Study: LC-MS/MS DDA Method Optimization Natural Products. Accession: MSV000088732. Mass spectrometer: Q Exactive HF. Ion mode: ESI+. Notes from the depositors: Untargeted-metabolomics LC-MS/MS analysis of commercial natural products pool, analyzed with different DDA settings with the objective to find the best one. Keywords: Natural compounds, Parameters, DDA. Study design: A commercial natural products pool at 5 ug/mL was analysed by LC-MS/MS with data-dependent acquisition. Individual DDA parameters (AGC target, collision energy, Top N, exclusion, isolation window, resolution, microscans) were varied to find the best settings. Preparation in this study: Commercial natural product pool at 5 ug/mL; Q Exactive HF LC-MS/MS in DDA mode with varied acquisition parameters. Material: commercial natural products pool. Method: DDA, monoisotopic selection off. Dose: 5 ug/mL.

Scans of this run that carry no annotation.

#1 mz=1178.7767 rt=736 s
{"productMz": [90.977,158.964,226.952,294.939,303.318,362.926,430.914,498.901,566.889,634.872],
 "rel": [27,39,100,5,5,33,32,8,3,2]}

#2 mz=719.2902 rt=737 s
{"productMz": [64.978,295.045,296.051,303.316,417.120,418.123,446.121,475.162,489.138,504.163,547.173,573.232,574.241,627.241,633.251,659.266,660.278,719.285],
 "rel": [8,19,27,8,18,13,14,8,8,9,8,41,100,9,13,49,75,47]}

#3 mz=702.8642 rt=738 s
{"productMz": [90.977,158.964,226.952,294.939,362.927],
 "rel": [67,63,100,3,5]}

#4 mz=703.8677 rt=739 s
{"productMz": [64.978,68.047,90.977,91.980,103.867,126.847,138.890,158.964,159.968,159.998,226.952,227.955,254.949,295.971,440.524,475.078,509.200,571.899],
 "rel": [7,5,85,12,6,7,7,59,7,24,100,35,6,8,8,7,7,7]}

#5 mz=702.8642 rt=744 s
{"productMz": [90.977,158.964,226.952,294.940,362.927],
 "rel": [63,57,100,3,6]}

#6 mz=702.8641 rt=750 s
{"productMz": [90.977,158.964,226.952,294.938,362.926],
 "rel": [68,62,100,3,5]}

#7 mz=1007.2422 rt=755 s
{"productMz": [79.026,87.911,90.977,104.898,111.912,136.863,140.076,158.964,191.859,226.952,303.331,869.923,1007.242],
 "rel": [4,4,16,4,5,4,4,15,4,26,11,4,100]}

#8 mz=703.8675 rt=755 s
{"productMz": [90.977,91.980,94.093,158.964,159.968,159.999,226.951,227.955,659.846],
 "rel": [88,6,5,75,23,23,100,48,5]}

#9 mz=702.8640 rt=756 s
{"productMz": [90.977,158.964,226.952,294.940,362.927],
 "rel": [78,63,100,2,5]}

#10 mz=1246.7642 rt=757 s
{"productMz": [90.977,158.964,226.952,294.939,362.926,430.914,498.903,566.890],
 "rel": [19,30,100,5,30,36,8,5]}

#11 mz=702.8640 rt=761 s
{"productMz": [90.977,158.964,226.952,294.940,362.926],
 "rel": [74,62,100,3,5]}

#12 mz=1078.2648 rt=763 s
{"productMz": [90.977,158.965,186.050,217.797,226.952,268.008,303.322,403.216,462.712,462.787,637.955,704.143,1078.262],
 "rel": [8,7,3,13,14,3,6,3,3,3,3,3,100]}

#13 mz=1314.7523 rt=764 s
{"productMz": [90.977,158.964,226.952,294.939,362.927,430.848,430.914,430.978,498.902,566.889,634.879],
 "rel": [17,32,100,4,30,2,33,2,11,8,2]}

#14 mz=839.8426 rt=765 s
{"productMz": [90.977,158.964,159.968,159.998,218.222,226.952,227.955,282.933,295.975,362.926,363.928],
 "rel": [69,67,10,12,21,100,26,5,6,17,9]}

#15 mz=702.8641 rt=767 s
{"productMz": [90.977,158.964,226.952,294.939,362.926],
 "rel": [66,56,100,3,6]}

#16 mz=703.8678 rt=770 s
{"productMz": [78.006,90.977,91.981,158.964,159.967,159.998,226.952,227.955,295.976,303.347,306.256,379.328,464.678],
 "rel": [5,90,8,65,16,19,100,45,7,9,5,5,5]}

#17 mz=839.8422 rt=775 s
{"productMz": [72.076,80.992,90.977,158.964,159.968,159.998,226.952,227.955,295.973,303.326,362.926,363.930,502.692,598.237,602.137,621.099,643.701,676.041],
 "rel": [4,4,55,59,10,9,100,30,5,13,15,10,4,4,4,4,4,5]}

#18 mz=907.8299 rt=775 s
{"productMz": [74.097,90.977,102.980,158.964,159.968,159.999,163.973,226.951,227.955,295.975,362.925,363.930,430.910,431.916,655.858],
 "rel": [5,55,4,64,10,10,5,100,27,6,20,10,6,6,5]}

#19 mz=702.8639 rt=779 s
{"productMz": [90.977,158.964,226.952,294.939,362.926],
 "rel": [72,65,100,3,5]}

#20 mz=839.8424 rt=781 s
{"productMz": [87.011,90.977,91.980,112.100,158.964,159.967,159.998,193.068,226.926,226.951,227.955,294.943,298.115,328.813,362.925,363.930,418.511],
 "rel": [4,64,7,3,51,11,8,4,7,100,32,5,4,4,15,6,4]}

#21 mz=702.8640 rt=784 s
{"productMz": [90.977,158.964,226.952,294.940,362.926],
 "rel": [74,63,100,3,5]}

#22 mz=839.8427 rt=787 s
{"productMz": [74.097,90.977,91.980,113.094,158.964,159.968,159.998,226.951,226.976,227.955,294.938,303.325,362.927,363.927,431.922,440.767],
 "rel": [4,52,5,4,51,10,10,100,6,27,7,14,12,8,4,4]}

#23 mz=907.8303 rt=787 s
{"productMz": [90.977,158.964,159.968,159.998,187.093,210.892,226.952,226.972,227.954,294.939,362.927,363.932,430.915,511.664,531.961,541.784],
 "rel": [54,51,7,14,4,3,100,2,26,7,19,7,6,4,5,4]}

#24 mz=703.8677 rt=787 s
{"productMz": [90.977,91.980,158.964,159.968,159.998,226.952,227.955,303.332,362.926,553.341,565.181,696.978],
 "rel": [90,8,65,18,19,100,40,20,7,4,5,5]}

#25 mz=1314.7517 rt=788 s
{"productMz": [90.977,158.964,226.952,294.939,303.313,362.926,430.914,498.900,566.887,634.874],
 "rel": [19,28,100,6,4,27,33,12,8,3]}

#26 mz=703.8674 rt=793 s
{"productMz": [64.948,90.977,91.981,158.964,159.967,159.999,226.952,227.955,295.973,303.305,303.345,363.929],
 "rel": [4,76,8,71,15,16,100,37,4,8,9,4]}

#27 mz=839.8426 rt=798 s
{"productMz": [74.097,90.977,91.981,98.994,158.964,159.967,159.998,226.951,227.955,295.973,362.924,363.932,398.085,430.911,431.015,431.921],
 "rel": [11,60,7,4,58,11,13,100,31,6,13,9,3,4,4,6]}

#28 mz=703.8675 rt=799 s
{"productMz": [90.977,91.980,120.010,141.180,158.964,159.968,159.998,217.798,226.952,227.955,303.324,494.299,499.370],
 "rel": [98,9,5,4,79,21,18,20,100,46,6,5,4]}

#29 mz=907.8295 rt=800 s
{"productMz": [90.977,122.834,158.964,159.968,159.997,226.952,227.955,283.173,292.214,362.926,363.930,625.515],
 "rel": [57,3,46,13,8,100,25,3,3,12,8,4]}

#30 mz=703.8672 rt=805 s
{"productMz": [90.977,91.980,158.964,159.968,159.998,226.952,227.955,295.973,529.178,653.378],
 "rel": [89,9,67,14,18,100,47,6,4,4]}

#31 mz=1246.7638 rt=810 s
{"productMz": [90.977,158.964,226.951,294.939,303.321,362.926,430.914,467.205,498.899,566.888,634.881],
 "rel": [21,32,100,6,3,29,36,12,11,7,2]}

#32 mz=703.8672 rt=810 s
{"productMz": [81.883,90.977,91.980,158.964,159.967,159.998,217.809,226.952,227.955,303.320,329.989,468.209],
 "rel": [5,76,8,58,14,14,25,100,36,5,5,7]}

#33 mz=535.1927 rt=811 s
{"productMz": [51.910,62.982,198.965,242.955,311.090,355.080,399.178,467.205],
 "rel": [4,11,46,19,24,39,3,100]}

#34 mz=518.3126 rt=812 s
{"productMz": [57.071,71.086,74.097,124.907,202.962,217.136,217.161,220.948,220.973,235.131,241.201,243.988,303.330,315.088,333.097,445.222],
 "rel": [6,5,35,2,81,4,10,3,100,4,2,4,5,4,23,7]}

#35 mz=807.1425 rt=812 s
{"productMz": [62.982,198.965,216.835,242.955,311.090,355.080,467.205],
 "rel": [2,16,4,8,10,19,100]}

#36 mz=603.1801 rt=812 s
{"productMz": [52.022,62.982,107.086,123.081,151.076,198.965,199.968,242.954,243.959,311.090,312.092,355.079,356.083,467.207,468.130,468.208],
 "rel": [4,12,2,3,3,34,7,15,3,11,13,19,22,10,2,100]}

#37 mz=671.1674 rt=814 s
{"productMz": [51.910,62.982,198.965,242.955,311.090,355.080,399.178,467.205],
 "rel": [4,4,24,11,14,26,3,100]}

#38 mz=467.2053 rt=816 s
{"productMz": [51.910,51.913,62.982,198.965,217.162,224.943,242.955,303.328,311.090,355.080,399.180,467.205],
 "rel": [4,2,27,78,7,2,35,3,40,68,2,100]}

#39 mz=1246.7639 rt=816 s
{"productMz": [90.977,158.964,226.952,294.939,303.332,362.926,430.914,498.900,566.887,634.872],
 "rel": [19,32,100,6,2,28,33,9,6,2]}

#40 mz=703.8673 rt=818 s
{"productMz": [90.977,91.981,158.964,159.967,159.998,181.997,218.984,226.952,227.955,303.328,436.931,492.301],
 "rel": [84,10,71,17,19,5,16,100,38,6,4,5]}

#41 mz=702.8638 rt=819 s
{"productMz": [90.977,158.964,226.951,294.939,362.926],
 "rel": [65,59,100,3,5]}

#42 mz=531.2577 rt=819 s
{"productMz": [59.027,59.031,59.042,90.977,142.939,151.034,158.964,172.795,190.970,195.060,226.953,239.086,303.337,363.251,411.308,427.303,451.301,531.257],
 "rel": [4,1,1,8,10,1,4,1,2,1,1,1,1,1,12,2,5,100]}

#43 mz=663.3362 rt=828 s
{"productMz": [90.977,225.810,283.829,303.328,449.286,543.387,547.844,663.332],
 "rel": [2,2,2,6,2,21,2,100]}

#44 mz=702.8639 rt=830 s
{"productMz": [90.977,158.964,226.952,294.940,362.927],
 "rel": [67,60,100,2,4]}

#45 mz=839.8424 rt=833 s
{"productMz": [59.051,90.977,91.981,125.951,135.872,158.964,159.968,159.999,226.952,226.976,227.955,314.767,362.928,363.930,418.363,430.913,648.971],
 "rel": [4,75,8,4,4,70,12,11,100,6,32,4,16,7,4,4,4]}

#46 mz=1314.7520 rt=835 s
{"productMz": [90.977,158.964,226.952,294.940,303.314,362.926,430.914,498.902,566.887,634.872],
 "rel": [17,32,100,5,2,30,36,11,8,3]}

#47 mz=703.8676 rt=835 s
{"productMz": [90.100,90.977,91.981,98.126,158.964,159.968,159.998,204.104,226.952,227.955,295.975,303.320,348.061,358.217],
 "rel": [4,87,11,4,69,13,15,4,100,41,5,9,4,4]}

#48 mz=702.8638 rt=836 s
{"productMz": [90.977,158.964,226.952,294.938,362.927],
 "rel": [66,58,100,2,6]}

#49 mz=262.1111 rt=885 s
{"productMz": [73.047,91.058,221.085,239.095,239.116],
 "rel": [47,54,11,100,3]}

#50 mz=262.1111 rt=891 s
{"productMz": [73.048,91.058,114.074,184.187,217.887,217.913,221.084,239.095],
 "rel": [48,54,5,3,9,9,8,100]}

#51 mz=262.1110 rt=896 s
{"productMz": [73.047,75.901,85.935,91.058,219.805,219.915,219.936,221.085,239.095],
 "rel": [49,3,3,47,3,4,6,10,100]}

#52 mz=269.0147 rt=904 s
{"productMz": [73.048,91.058,93.055,224.183],
 "rel": [98,100,99,69]}

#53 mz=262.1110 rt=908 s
{"productMz": [73.047,91.058,221.085,239.095],
 "rel": [45,55,9,100]}

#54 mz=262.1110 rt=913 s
{"productMz": [73.047,79.045,91.058,116.053,152.169,165.953,221.085,239.067,239.095],
 "rel": [52,3,50,3,3,3,11,4,100]}

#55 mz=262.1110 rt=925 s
{"productMz": [73.047,91.058,114.074,218.034,221.085,239.095,239.124,245.043],
 "rel": [51,54,3,12,12,100,5,3]}

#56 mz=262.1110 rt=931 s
{"productMz": [73.047,91.058,114.074,173.934,178.963,221.084,224.082,239.067,239.095],
 "rel": [48,52,3,3,3,13,3,4,100]}

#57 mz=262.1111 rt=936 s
{"productMz": [58.892,73.047,91.058,114.074,218.025,221.085,239.067,239.095],
 "rel": [3,49,55,4,14,12,4,100]}

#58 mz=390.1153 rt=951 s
{"productMz": [58.076,67.903,73.047,108.904,266.999,267.034,269.014,283.031,285.011,285.046,301.042],
 "rel": [2,3,3,2,9,4,6,100,4,58,10]}

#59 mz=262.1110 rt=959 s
{"productMz": [71.044,73.047,74.875,88.961,91.058,111.037,186.075,221.085,239.095,249.834],
 "rel": [3,47,3,3,51,3,3,11,100,3]}
